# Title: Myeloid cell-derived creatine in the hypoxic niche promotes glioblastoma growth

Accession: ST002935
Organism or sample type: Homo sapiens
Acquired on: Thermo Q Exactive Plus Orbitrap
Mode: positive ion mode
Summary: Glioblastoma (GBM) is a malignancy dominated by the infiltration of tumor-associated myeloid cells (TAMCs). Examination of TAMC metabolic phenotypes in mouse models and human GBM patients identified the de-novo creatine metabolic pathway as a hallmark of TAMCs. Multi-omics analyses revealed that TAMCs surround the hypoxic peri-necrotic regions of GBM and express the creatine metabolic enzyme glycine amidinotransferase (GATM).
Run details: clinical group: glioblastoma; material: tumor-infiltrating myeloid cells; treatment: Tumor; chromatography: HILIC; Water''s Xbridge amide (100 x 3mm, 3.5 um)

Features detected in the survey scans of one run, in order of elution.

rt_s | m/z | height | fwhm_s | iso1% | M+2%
413 | 562.524 | 2.1e4 | 16 | - | -
413 | 741.983 | 2.1e4 | 24 | - | -
413 | 185.987 | 2.0e4 | 22 | - | -
413 | 155.092 | 1.7e4 | 14 | - | -
413 | 195.011 | 1.7e4 | 14 | - | -
413 | 78.562 | 1.6e4 | 10 | - | -
415 | 144.066 | 1.3e5 | 215 | - | -
415 | 147.076 | 1.3e5 | 16 | - | -
415 | 730.001 | 8.1e4 | 26 | - | -
415 | 158.081 | 7.1e4 | 18 | - | -
415 | 168.960 | 6.7e4 | 31 | - | -
415 | 146.027 | 3.4e4 | 20 | - | -
415 | 239.037 | 2.3e4 | 26 | - | -
415 | 132.085 | 1.8e4 | 34 | - | -
415 | 198.004 | 1.8e4 | 26 | - | -
415 | 124.039 | 1.6e4 | 20 | - | -
417 | 209.987 | 2.1e5 | 31 | - | -
417 | 120.065 | 1.6e5 | 217 | - | -
417 | 129.066 | 1.1e5 | 96 | - | -
417 | 170.958 | 4.6e4 | 29 | - | -
417 | 152.071 | 3.0e4 | 222 | - | -
417 | 106.050 | 2.9e4 | 24 | - | -
417 | 158.981 | 2.8e4 | 27 | - | -
417 | 217.005 | 2.8e4 | 39 | - | -
417 | 308.091 | 1.8e4 | 20 | - | -
417 | 207.113 | 1.6e4 | 53 | - | -
417 | 196.118 | 1.5e4 | 24 | - | -
417 | 134.106 | 1.3e4 | 26 | - | -
417 | 115.095 | 1.2e4 | 14 | - | -
417 | 184.133 | 1.1e4 | 14 | - | -
419 | 752.925 | 4.8e4 | 10 | - | -
419 | 738.949 | 4.3e4 | 10 | - | -
419 | 305.157 | 4.1e4 | 20 | - | -
419 | 740.947 | 4.0e4 | 12 | - | -
419 | 213.981 | 2.8e4 | 29 | - | -
419 | 349.183 | 2.4e4 | 10 | - | -
419 | 214.938 | 2.1e4 | 12 | - | -
419 | 228.982 | 1.7e4 | 24 | - | -
419 | 83.068 | 1.6e4 | 10 | - | -
421 | 74.096 | 2.0e5 | 188 | - | -
421 | 80.948 | 1.6e5 | 31 | - | -
421 | 214.943 | 7.9e4 | 18 | - | -
421 | 232.914 | 7.5e4 | 22 | - | -
421 | 82.945 | 5.5e4 | 30 | - | -
421 | 756.919 | 4.5e4 | 12 | - | -
421 | 736.953 | 3.7e4 | 12 | - | -
421 | 759.878 | 3.7e4 | 12 | - | -
421 | 198.965 | 3.5e4 | 16 | - | -
421 | 200.962 | 3.1e4 | 10 | - | -
421 | 742.944 | 3.0e4 | 8 | - | -
421 | 191.887 | 2.9e4 | 12 | - | -
421 | 160.097 | 2.7e4 | 30 | - | -
421 | 750.927 | 2.2e4 | 8 | - | -
421 | 758.917 | 1.9e4 | 10 | - | -
421 | 156.113 | 1.1e4 | 12 | - | -
423 | 122.096 | 8.2e4 | 20 | - | -
423 | 137.948 | 5.3e4 | 33 | - | -
423 | 249.846 | 5.0e4 | 20 | - | -
423 | 754.923 | 4.6e4 | 14 | - | -
423 | 189.890 | 3.5e4 | 14 | - | -
423 | 761.874 | 2.2e4 | 10 | - | -
423 | 165.102 | 2.2e4 | 26 | - | -
423 | 173.916 | 2.2e4 | 18 | - | -
423 | 190.107 | 2.1e4 | 36 | - | -
423 | 118.077 | 2.1e4 | 28 | - | -
423 | 398.667 | 1.6e4 | 8 | - | -
425 | 247.166 | 1.7e5 | 16 | 15 | -
425 | 98.919 | 1.3e5 | 57 | - | -
425 | 230.917 | 9.6e4 | 26 | - | -
425 | 172.851 | 5.8e4 | 43 | - | -
425 | 216.940 | 5.7e4 | 14 | - | -
425 | 265.820 | 4.2e4 | 24 | - | -
425 | 89.071 | 3.5e4 | 36 | - | -
425 | 240.984 | 3.4e4 | 28 | - | -
425 | 307.803 | 2.9e4 | 18 | - | -
425 | 154.087 | 2.9e4 | 90 | - | -
425 | 251.843 | 2.8e4 | 16 | - | -
425 | 325.775 | 2.6e4 | 12 | - | -
425 | 358.681 | 2.5e4 | 10 | - | -
425 | 121.970 | 2.4e4 | 18 | - | -
425 | 158.922 | 2.3e4 | 20 | - | -
425 | 231.875 | 2.3e4 | 12 | - | -
425 | 216.159 | 2.2e4 | 14 | - | -
425 | 351.158 | 2.2e4 | 51 | - | -
425 | 282.751 | 2.1e4 | 24 | - | -
425 | 165.013 | 1.8e4 | 14 | - | -
425 | 520.332 | 1.7e4 | 33 | - | -
425 | 338.712 | 1.5e4 | 14 | - | -
425 | 200.237 | 1.4e4 | 12 | - | -
427 | 213.934 | 9.2e4 | 55 | - | -
427 | 238.987 | 7.1e4 | 61 | - | -
427 | 254.961 | 5.3e4 | 26 | - | -
427 | 247.849 | 5.1e4 | 18 | - | -
427 | 340.710 | 3.8e4 | 18 | - | -
427 | 263.822 | 3.4e4 | 20 | - | -
427 | 356.684 | 3.2e4 | 14 | - | -
427 | 437.043 | 3.2e4 | 124 | - | -
427 | 323.778 | 3.1e4 | 16 | - | -
427 | 123.971 | 3.0e4 | 31 | - | -
427 | 416.639 | 2.8e4 | 18 | - | -
